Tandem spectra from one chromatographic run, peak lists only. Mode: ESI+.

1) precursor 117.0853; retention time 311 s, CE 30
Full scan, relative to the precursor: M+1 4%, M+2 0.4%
75.0632(1)
89.0903(10)
107.1008(1)
117.0852(100)

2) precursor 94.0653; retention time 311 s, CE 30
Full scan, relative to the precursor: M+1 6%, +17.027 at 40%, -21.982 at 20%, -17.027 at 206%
67.0546(1)
94.0654(100)

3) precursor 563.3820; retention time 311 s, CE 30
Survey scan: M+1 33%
114.0665(100)

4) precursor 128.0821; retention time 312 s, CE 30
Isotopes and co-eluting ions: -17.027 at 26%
57.0450(5)
128.0821(100)

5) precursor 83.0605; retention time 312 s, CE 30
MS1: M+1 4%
56.0499(2)
83.0605(100)

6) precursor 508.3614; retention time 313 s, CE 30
59.0607(100)
76.0395(2)
145.1014(2)
213.1647(3)
227.1804(3)
253.1955(4)
379.3010(9)
454.3322(27)
472.3408(6)

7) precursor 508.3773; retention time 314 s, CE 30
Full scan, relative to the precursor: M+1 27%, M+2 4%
59.0607(100)
379.2989(4)
454.3326(12)

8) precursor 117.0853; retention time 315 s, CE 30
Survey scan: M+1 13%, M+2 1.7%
75.0635(1)
83.8701(1)
89.0903(10)
107.1008(2)
117.0852(100)

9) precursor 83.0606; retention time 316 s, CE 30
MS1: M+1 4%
56.0499(2)
83.0605(100)

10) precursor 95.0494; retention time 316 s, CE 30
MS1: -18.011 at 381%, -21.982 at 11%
67.0545(37)
95.0494(100)

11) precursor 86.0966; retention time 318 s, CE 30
69.0701(8)
86.0966(100)

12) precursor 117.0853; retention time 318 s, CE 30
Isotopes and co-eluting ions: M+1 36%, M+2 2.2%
75.0631(1)
89.0905(10)
101.0318(2)
107.1011(2)
117.0852(100)

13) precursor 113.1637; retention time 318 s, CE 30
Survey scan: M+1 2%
70.0655(100)
96.0813(86)

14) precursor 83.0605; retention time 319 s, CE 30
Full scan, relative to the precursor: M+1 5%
56.0499(2)
83.0606(100)

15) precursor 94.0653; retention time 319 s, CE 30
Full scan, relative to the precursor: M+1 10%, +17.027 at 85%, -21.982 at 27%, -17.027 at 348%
94.0403(1)
94.0654(100)

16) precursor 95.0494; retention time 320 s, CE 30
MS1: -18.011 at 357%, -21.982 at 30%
67.0544(28)
95.0494(100)

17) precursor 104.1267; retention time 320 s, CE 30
58.0655(8)
59.0734(2)
60.0811(100)

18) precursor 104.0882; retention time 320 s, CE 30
58.0655(8)
59.0733(2)
60.0811(100)
104.0862(3)

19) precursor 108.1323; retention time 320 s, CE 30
58.0655(2)
60.0811(12)
61.0874(7)
108.1323(100)

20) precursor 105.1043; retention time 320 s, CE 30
58.0655(6)
59.0689(8)
60.0811(71)
61.0844(100)

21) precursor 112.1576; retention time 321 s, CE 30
69.0446(16)
82.9652(11)
95.0242(100)

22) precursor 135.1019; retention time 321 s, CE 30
64.0828(100)

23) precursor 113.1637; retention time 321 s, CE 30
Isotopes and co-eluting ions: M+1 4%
66.1157(1)
69.1375(26)
113.1637(100)

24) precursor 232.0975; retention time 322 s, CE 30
58.0217(1)
58.0253(1)
141.0006(1)
142.0044(1)
158.0273(1)
159.0307(2)
215.0934(2)
232.0974(100)

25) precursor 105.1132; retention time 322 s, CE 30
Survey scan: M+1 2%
58.0656(1)
59.0688(1)
60.0811(12)
61.0844(15)
105.1107(100)

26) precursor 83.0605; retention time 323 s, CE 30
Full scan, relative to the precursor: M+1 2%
56.0499(2)
83.0605(100)

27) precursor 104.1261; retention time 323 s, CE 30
58.0655(9)
59.0734(3)
60.0811(100)
104.1290(2)

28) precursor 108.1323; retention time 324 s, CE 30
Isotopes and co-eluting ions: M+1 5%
58.0655(2)
60.0811(12)
61.0874(7)
108.1323(100)

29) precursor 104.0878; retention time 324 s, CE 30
58.0655(7)
59.0733(3)
60.0811(100)
104.0861(3)

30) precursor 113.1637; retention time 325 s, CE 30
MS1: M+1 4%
69.1375(25)
113.1637(100)

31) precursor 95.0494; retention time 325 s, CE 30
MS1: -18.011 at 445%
67.0544(32)
95.0494(100)

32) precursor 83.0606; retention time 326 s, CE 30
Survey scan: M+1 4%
56.0499(2)
83.0605(100)

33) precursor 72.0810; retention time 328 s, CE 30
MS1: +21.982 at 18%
55.0546(2)
72.0810(100)

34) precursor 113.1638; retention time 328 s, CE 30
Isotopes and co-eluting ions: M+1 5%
53.0612(13)
70.0654(93)
96.0809(100)

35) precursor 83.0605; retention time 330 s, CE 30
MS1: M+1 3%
56.0499(2)
83.0605(100)

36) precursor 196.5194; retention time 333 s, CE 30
81.0701(100)
84.0446(83)
95.0856(92)

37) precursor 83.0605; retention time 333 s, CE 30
56.0499(2)
83.0606(100)

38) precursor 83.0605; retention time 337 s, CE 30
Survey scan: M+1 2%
56.0498(2)
83.0605(100)

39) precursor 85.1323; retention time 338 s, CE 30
66.1156(48)
68.1296(100)
85.1323(46)

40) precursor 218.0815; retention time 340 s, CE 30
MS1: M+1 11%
145.0009(1)
162.0265(1)
190.0868(1)
218.0817(100)

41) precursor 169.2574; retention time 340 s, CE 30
51.9593(26)
81.0698(49)
84.0445(40)
85.1201(63)
109.0650(100)
123.0803(36)
153.1032(29)

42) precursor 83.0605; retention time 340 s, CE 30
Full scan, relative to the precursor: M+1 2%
56.0499(2)
83.0605(100)

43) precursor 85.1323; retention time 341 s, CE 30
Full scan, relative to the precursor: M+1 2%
66.1156(49)
68.1297(100)
85.1323(47)

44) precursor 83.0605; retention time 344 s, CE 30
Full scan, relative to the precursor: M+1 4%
56.0499(2)
83.0605(100)

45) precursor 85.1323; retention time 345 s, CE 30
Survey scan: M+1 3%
66.1156(50)
68.1297(100)
85.1324(47)

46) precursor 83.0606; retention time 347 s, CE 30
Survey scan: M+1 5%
56.0499(2)
83.0606(100)

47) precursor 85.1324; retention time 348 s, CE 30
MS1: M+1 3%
66.1156(48)
68.1297(100)
85.1324(47)

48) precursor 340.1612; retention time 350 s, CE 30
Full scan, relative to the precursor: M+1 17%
70.0650(9)
81.0705(8)
116.0708(100)
196.9517(55)
340.1602(10)

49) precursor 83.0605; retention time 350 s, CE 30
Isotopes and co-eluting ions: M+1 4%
56.0499(2)
83.0605(100)

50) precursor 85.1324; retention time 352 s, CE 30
66.1156(53)
68.1297(100)
85.1324(46)

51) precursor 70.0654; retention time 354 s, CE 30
68.0497(1)
70.0653(100)

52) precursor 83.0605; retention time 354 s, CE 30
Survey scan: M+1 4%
56.0499(2)
83.0605(100)

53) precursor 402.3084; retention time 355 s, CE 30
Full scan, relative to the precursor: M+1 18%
59.0607(100)
86.0966(4)
199.1813(2)
227.1758(3)

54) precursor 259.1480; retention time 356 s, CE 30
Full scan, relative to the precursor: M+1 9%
60.0879(63)
97.0280(100)
142.9957(61)
151.1983(67)

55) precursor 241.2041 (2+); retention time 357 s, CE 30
58.0655(100)
81.0700(12)
84.0811(6)
95.0858(3)
123.1170(29)
140.1437(8)
241.2041(62)
342.2646(59)
343.2677(5)
464.3731(2)

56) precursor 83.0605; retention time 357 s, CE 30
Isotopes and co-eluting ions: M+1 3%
56.0499(2)
83.0605(100)

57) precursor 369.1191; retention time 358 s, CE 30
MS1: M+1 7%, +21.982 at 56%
145.0287(19)
177.0551(100)

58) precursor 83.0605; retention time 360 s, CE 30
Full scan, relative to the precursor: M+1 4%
56.0499(2)
83.0605(100)

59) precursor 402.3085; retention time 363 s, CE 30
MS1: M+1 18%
59.0607(100)
86.0966(3)

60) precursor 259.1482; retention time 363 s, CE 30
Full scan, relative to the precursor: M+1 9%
75.9031(99)
163.8521(100)
169.9753(98)
219.8066(100)

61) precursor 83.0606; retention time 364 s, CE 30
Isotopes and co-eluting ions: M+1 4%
56.0499(2)
83.0605(100)

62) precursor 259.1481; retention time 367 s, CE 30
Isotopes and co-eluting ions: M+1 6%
67.5536(91)
74.2236(100)
83.9254(80)
87.3703(78)
89.7186(79)
97.8421(77)
103.9205(81)
211.3067(83)

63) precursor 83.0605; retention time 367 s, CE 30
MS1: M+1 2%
56.0499(2)
83.0606(100)

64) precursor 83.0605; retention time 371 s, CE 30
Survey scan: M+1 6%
56.0499(2)
83.0605(100)

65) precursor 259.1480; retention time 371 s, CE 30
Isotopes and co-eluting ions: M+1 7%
75.5600(87)
89.0334(100)
98.1209(95)

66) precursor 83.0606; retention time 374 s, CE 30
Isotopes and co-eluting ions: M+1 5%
56.0499(2)
83.0605(100)

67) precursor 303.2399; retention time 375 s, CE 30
59.0608(100)
180.1019(19)
236.2587(3)

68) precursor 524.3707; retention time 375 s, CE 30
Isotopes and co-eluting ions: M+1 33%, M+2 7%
59.0607(100)

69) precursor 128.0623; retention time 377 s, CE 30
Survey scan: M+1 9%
66.0731(1)
82.4074(1)
128.0623(100)

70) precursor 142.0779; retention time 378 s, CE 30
86.0966(17)
96.0525(11)
106.0484(3)
142.0784(100)

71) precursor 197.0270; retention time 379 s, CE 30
96.0888(71)
155.0860(84)
169.1022(86)
182.1087(100)

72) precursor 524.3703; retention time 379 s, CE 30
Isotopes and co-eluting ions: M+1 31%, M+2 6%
59.0607(100)

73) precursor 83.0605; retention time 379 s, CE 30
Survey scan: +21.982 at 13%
56.0499(2)
83.0605(100)

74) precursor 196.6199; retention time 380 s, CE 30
81.0700(68)
84.0446(95)
95.0859(100)

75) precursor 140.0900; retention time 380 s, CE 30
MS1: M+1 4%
96.0445(1)
97.0842(7)
113.0791(3)
140.0900(100)

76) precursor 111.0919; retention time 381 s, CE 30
70.0653(26)
111.0919(100)

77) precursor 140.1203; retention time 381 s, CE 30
97.0841(100)
113.0791(32)
140.1166(12)

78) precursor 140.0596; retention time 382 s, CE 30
95.0685(8)
97.0841(100)
113.0792(31)
140.0562(9)

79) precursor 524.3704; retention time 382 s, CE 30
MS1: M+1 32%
59.0607(100)

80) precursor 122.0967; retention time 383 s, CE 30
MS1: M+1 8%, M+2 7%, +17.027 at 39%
79.0542(2)
122.0967(100)

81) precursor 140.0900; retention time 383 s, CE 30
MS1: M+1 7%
97.0842(8)
113.0792(2)
140.0901(100)

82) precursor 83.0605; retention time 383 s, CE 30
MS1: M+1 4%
56.0500(2)
83.0606(100)

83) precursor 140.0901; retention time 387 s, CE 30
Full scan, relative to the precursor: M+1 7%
97.0842(7)
113.0791(2)
140.0901(100)

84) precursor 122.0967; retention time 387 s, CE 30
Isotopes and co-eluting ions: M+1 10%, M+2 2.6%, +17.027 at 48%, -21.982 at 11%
79.0544(1)
122.0967(100)

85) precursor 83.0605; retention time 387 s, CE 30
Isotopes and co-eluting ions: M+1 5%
56.0498(2)
83.0606(100)

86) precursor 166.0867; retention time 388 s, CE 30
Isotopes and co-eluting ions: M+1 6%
124.0871(3)
166.0866(100)

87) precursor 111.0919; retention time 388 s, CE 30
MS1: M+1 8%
70.0653(21)
111.0919(100)

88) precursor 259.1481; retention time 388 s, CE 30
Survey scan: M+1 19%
109.9843(70)
241.0994(100)

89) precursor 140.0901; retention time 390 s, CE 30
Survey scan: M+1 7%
96.0445(1)
97.0842(8)
113.0792(2)
140.0901(100)

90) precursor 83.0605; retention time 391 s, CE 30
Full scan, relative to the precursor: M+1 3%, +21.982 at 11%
56.0499(2)
83.0605(100)

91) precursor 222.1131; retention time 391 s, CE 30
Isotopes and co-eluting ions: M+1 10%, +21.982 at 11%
222.1130(100)
222.1528(2)
222.1836(3)

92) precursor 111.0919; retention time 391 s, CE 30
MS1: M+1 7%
70.0653(22)
111.0919(100)

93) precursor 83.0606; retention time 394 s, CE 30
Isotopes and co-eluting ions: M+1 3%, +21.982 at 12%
56.0499(2)
83.0605(100)

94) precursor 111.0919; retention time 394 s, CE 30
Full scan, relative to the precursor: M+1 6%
70.0653(24)
111.0919(100)

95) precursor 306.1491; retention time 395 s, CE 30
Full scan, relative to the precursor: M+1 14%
203.7595(25)
261.0912(100)
289.1449(34)
304.1769(52)

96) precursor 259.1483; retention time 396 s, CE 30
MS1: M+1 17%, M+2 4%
196.9141(100)
196.9350(71)

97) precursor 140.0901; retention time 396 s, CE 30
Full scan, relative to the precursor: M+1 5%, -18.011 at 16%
77.9328(1)
96.0446(2)
97.0840(7)
113.0795(1)
140.0901(100)

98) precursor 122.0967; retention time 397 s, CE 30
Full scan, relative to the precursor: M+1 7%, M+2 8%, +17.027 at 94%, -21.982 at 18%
79.0543(2)
122.0966(100)

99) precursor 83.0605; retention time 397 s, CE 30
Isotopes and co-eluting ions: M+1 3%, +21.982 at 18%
56.0499(3)
83.0605(100)

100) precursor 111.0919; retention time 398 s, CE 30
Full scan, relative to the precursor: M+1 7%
70.0653(22)
111.0919(100)

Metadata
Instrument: Thermo Q Exactive Plus Orbitrap
Run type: pooled QC
Method: HILIC, positive mode
Sample: material: Jejunum
Study: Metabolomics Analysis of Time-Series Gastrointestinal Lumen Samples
